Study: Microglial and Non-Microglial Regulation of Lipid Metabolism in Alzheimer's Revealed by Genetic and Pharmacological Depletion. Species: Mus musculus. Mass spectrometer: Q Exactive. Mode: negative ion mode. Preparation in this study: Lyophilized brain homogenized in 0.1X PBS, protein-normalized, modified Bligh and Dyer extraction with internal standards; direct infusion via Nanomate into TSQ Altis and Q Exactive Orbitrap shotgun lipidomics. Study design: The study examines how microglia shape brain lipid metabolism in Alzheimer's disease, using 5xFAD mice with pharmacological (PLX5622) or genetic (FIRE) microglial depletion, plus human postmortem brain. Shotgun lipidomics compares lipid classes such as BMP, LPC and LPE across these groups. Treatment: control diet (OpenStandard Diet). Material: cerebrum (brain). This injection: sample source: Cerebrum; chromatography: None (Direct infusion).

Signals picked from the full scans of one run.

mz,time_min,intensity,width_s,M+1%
561.216,0.90,1.6e4,8,-
590.675,0.90,1.5e4,4,-
575.268,0.90,1.5e4,4,-
761.993,0.90,1.5e4,8,-
588.678,0.90,1.4e4,10,-
697.487,0.90,1.3e4,8,-
850.550,0.90,1.3e4,4,-
834.484,0.90,1.2e4,5,-
890.949,0.90,1.2e4,3,-
633.323,0.90,1.1e4,4,-
600.704,0.90,1.1e4,4,-
673.392,0.90,1.1e4,3,-
842.948,0.90,1.0e4,6,-
675.542,0.90,9.7e3,3,-
805.470,0.90,9.6e3,5,-
742.954,0.90,8.9e3,8,-
656.444,0.90,8.8e3,3,-
747.476,0.90,8.6e3,7,-
724.264,0.90,8.3e3,4,-
862.553,0.90,8.1e3,2,-
601.258,0.90,7.8e3,3,-
823.530,0.90,7.3e3,6,-
824.574,0.90,6.9e3,4,-
621.353,0.91,3.3e4,3,-
719.397,0.91,3.0e4,4,43
660.551,0.91,2.4e4,3,-
751.544,0.91,2.3e4,3,-
691.525,0.91,2.1e4,3,-
722.450,0.91,2.1e4,3,-
600.510,0.91,2.1e4,3,-
742.536,0.91,2.1e4,3,-
571.346,0.91,1.9e4,3,-
794.567,0.91,1.8e4,3,-
812.541,0.91,1.8e4,3,-
649.277,0.91,1.5e4,3,-
827.454,0.91,1.5e4,3,-
613.299,0.91,1.4e4,3,-
748.985,0.91,1.4e4,3,-
585.325,0.91,1.3e4,7,-
586.495,0.91,1.3e4,3,-
710.444,0.91,1.3e4,7,-
552.191,0.91,1.2e4,8,-
689.385,0.91,1.1e4,6,-
848.634,0.91,1.1e4,4,-
725.490,0.91,1.1e4,6,-
595.231,0.91,1.0e4,8,-
680.361,0.91,1.0e4,4,-
802.513,0.91,9.6e3,10,-
874.955,0.91,9.4e3,6,-
608.735,0.91,9.1e3,4,-
791.933,0.91,9.1e3,5,-
768.543,0.91,8.9e3,7,-
667.321,0.91,8.9e3,4,-
861.942,0.91,8.9e3,5,-
553.274,0.91,8.3e3,4,-
725.258,0.91,8.2e3,5,-
614.462,0.91,6.9e3,4,-
598.706,0.92,1.1e4,4,-
833.927,0.92,7.6e3,4,-
692.529,0.95,7.9e3,6,-
625.292,0.97,1.1e4,10,-
908.940,0.97,1.0e4,13,-
860.589,0.97,1.0e4,5,-
868.560,0.97,9.2e3,4,-
723.476,0.97,7.9e3,4,-
582.281,0.97,7.9e3,4,-
705.294,0.97,7.3e3,7,-
580.646,0.98,1.2e4,8,-
578.649,0.98,9.5e3,17,-
817.532,0.99,1.5e4,4,-
830.589,0.99,7.8e3,4,-
824.958,0.99,7.1e3,6,-
878.494,1.04,5.6e4,5,57
816.573,1.04,5.3e4,4,66
804.515,1.04,5.3e4,4,52
603.321,1.04,5.2e4,4,-
808.547,1.04,4.8e4,4,47
681.441,1.04,4.6e4,4,-
806.495,1.04,4.5e4,4,67
737.491,1.04,4.4e4,3,80
863.562,1.04,4.2e4,4,54
816.529,1.04,4.1e4,4,43
862.605,1.04,3.8e4,4,48
621.353,1.04,3.8e4,4,-
769.531,1.04,3.7e4,4,-
629.372,1.04,3.6e4,4,-
722.450,1.04,3.6e4,5,-
844.559,1.04,3.5e4,4,-
809.515,1.04,3.4e4,2,-
886.603,1.04,3.3e4,3,-
833.550,1.04,3.3e4,4,-
748.483,1.04,3.2e4,2,92
784.546,1.04,3.1e4,2,-
749.992,1.04,3.1e4,4,107
681.471,1.04,3.0e4,4,-
814.558,1.04,2.9e4,4,68
806.543,1.04,2.9e4,2,-
722.511,1.04,2.9e4,2,-
723.494,1.04,2.9e4,4,-
603.249,1.04,2.8e4,3,-
821.514,1.04,2.8e4,4,-
724.483,1.04,2.7e4,5,92
765.565,1.04,2.6e4,5,-
736.483,1.04,2.6e4,4,-
823.578,1.04,2.6e4,5,-
699.494,1.04,2.5e4,3,-
860.589,1.04,2.4e4,4,-
852.572,1.04,2.4e4,2,-
861.546,1.04,2.4e4,4,-
860.635,1.04,2.3e4,5,-
800.541,1.04,2.3e4,4,-
830.531,1.04,2.2e4,3,-
758.531,1.04,2.2e4,4,-
739.506,1.04,2.1e4,5,-
760.984,1.04,2.1e4,6,131
771.391,1.04,2.1e4,5,-
957.785,1.04,2.0e4,4,-
777.561,1.04,2.0e4,8,-
836.576,1.04,1.9e4,3,-
733.484,1.04,1.9e4,5,-
866.501,1.04,1.9e4,5,-
713.270,1.04,1.9e4,4,-
841.531,1.04,1.9e4,5,-
779.560,1.04,1.8e4,3,-
820.560,1.04,1.8e4,6,-
726.498,1.04,1.7e4,4,-
712.368,1.04,1.6e4,4,-
827.454,1.04,1.6e4,4,-
624.299,1.04,1.6e4,6,-
653.306,1.04,1.5e4,4,-
789.526,1.04,1.5e4,6,-
631.382,1.04,1.5e4,4,-
727.507,1.04,1.4e4,4,-
667.321,1.04,1.4e4,6,-
733.933,1.04,1.4e4,6,-
678.463,1.04,1.4e4,7,-
798.534,1.04,1.4e4,4,-
772.484,1.04,1.4e4,2,125
854.494,1.04,1.4e4,8,-
845.643,1.04,1.3e4,8,-
730.545,1.04,1.3e4,4,-
736.390,1.04,1.3e4,3,-
773.551,1.04,1.3e4,3,-
846.525,1.04,1.2e4,7,-
569.403,1.04,1.2e4,2,-
680.361,1.04,1.2e4,3,-
729.526,1.05,1.3e4,5,-
588.300,1.05,1.2e4,10,-
892.530,1.05,1.6e4,8,-
575.442,1.06,1.8e4,5,-
826.555,1.06,1.1e4,5,-
745.556,1.06,1.0e4,4,-
841.499,1.06,1.0e4,7,-
937.938,1.06,9.3e3,5,-
615.335,1.06,9.3e3,4,-
943.799,1.07,2.4e4,8,-
892.945,1.07,2.1e4,4,-
862.651,1.07,2.0e4,4,-
778.899,1.07,1.9e4,3,-
613.300,1.07,1.9e4,5,-
593.951,1.07,1.9e4,3,-
649.277,1.07,1.6e4,5,-
924.929,1.07,1.6e4,7,-
791.928,1.07,1.6e4,6,-
845.563,1.07,1.5e4,9,-
746.486,1.07,1.5e4,6,-
747.977,1.07,1.4e4,10,-
861.941,1.07,1.4e4,6,-
842.948,1.07,1.3e4,18,-
890.949,1.07,1.1e4,5,-
625.292,1.07,1.1e4,5,-
825.452,1.07,1.1e4,10,-
851.428,1.07,9.6e3,3,-
689.386,1.07,9.5e3,7,-
920.941,1.07,8.7e3,4,-
685.487,1.08,8.3e3,6,-
874.925,1.09,1.5e4,5,-
850.550,1.12,8.7e3,5,-
786.390,1.12,7.5e3,5,-
680.361,1.13,1.1e4,4,-
768.437,1.14,2.2e4,3,-
741.376,1.14,2.2e4,2,-
561.216,1.14,1.9e4,4,-
736.438,1.14,1.8e4,4,-
961.935,1.14,1.6e4,9,-
585.325,1.14,1.4e4,6,-
802.512,1.14,1.3e4,10,-
588.678,1.14,1.3e4,5,-
712.368,1.14,1.3e4,2,-
751.436,1.14,1.3e4,5,-
633.323,1.14,1.2e4,4,-
692.957,1.14,1.1e4,5,-
580.646,1.14,1.0e4,4,-
776.557,1.18,2.1e4,3,-
798.534,1.18,1.5e4,5,-
661.904,1.18,1.1e4,6,-
601.359,1.18,1.1e4,3,-
977.929,1.18,1.1e4,3,-
840.952,1.18,1.0e4,5,-
620.416,1.18,9.3e3,3,-
